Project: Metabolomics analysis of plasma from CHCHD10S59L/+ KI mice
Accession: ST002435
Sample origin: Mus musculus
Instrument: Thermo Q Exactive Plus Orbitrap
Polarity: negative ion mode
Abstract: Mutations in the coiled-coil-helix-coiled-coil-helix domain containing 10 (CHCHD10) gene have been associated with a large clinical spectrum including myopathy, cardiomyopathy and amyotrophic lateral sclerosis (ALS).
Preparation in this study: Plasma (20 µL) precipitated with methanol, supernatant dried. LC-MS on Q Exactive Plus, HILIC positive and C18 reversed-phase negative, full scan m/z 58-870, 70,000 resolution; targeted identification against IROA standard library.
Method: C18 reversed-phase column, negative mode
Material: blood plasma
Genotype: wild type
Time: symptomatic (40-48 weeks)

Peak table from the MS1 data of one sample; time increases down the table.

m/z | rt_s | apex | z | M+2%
268.984 | 56 | 3.5e5 | - | -
548.991 | 56 | 2.5e5 | - | -
189.088 | 56 | 2.1e5 | - | -
210.028 | 56 | 2.0e5 | - | -
245.078 | 56 | 1.9e5 | - | -
323.806 | 56 | 1.9e5 | - | -
519.900 | 56 | 1.6e5 | - | -
208.867 | 56 | 1.4e5 | - | -
466.988 | 57 | 2.8e5 | - | -
219.839 | 57 | 1.9e5 | - | -
390.734 | 57 | 1.6e5 | - | -
224.842 | 57 | 1.2e5 | - | -
326.989 | 57 | 6.0e5 | - | -
372.983 | 57 | 3.2e5 | - | -
225.828 | 57 | 3.0e5 | - | -
546.954 | 57 | 3.0e5 | - | -
233.835 | 57 | 3.0e5 | - | -
454.986 | 57 | 3.0e5 | - | -
357.009 | 57 | 2.8e5 | - | -
382.066 | 57 | 2.7e5 | - | -
483.114 | 57 | 2.7e5 | - | -
284.089 | 57 | 2.5e5 | - | -
96.943 | 57 | 2.4e5 | - | -
480.043 | 57 | 1.8e5 | - | -
537.064 | 57 | 1.7e5 | - | -
96.994 | 57 | 1.4e5 | - | -
237.025 | 57 | 8.6e5 | - | -
138.889 | 57 | 8.4e5 | - | -
301.045 | 57 | 7.5e5 | - | -
240.099 | 57 | 6.8e5 | - | -
197.056 | 57 | 4.6e5 | - | -
551.102 | 57 | 4.3e5 | - | -
323.027 | 57 | 4.3e5 | - | -
567.075 | 57 | 3.2e5 | - | -
470.959 | 57 | 2.9e5 | - | -
266.968 | 57 | 2.9e5 | - | -
437.910 | 57 | 2.7e5 | - | -
151.873 | 57 | 2.6e5 | - | -
568.937 | 57 | 2.4e5 | - | -
115.086 | 57 | 2.3e5 | - | -
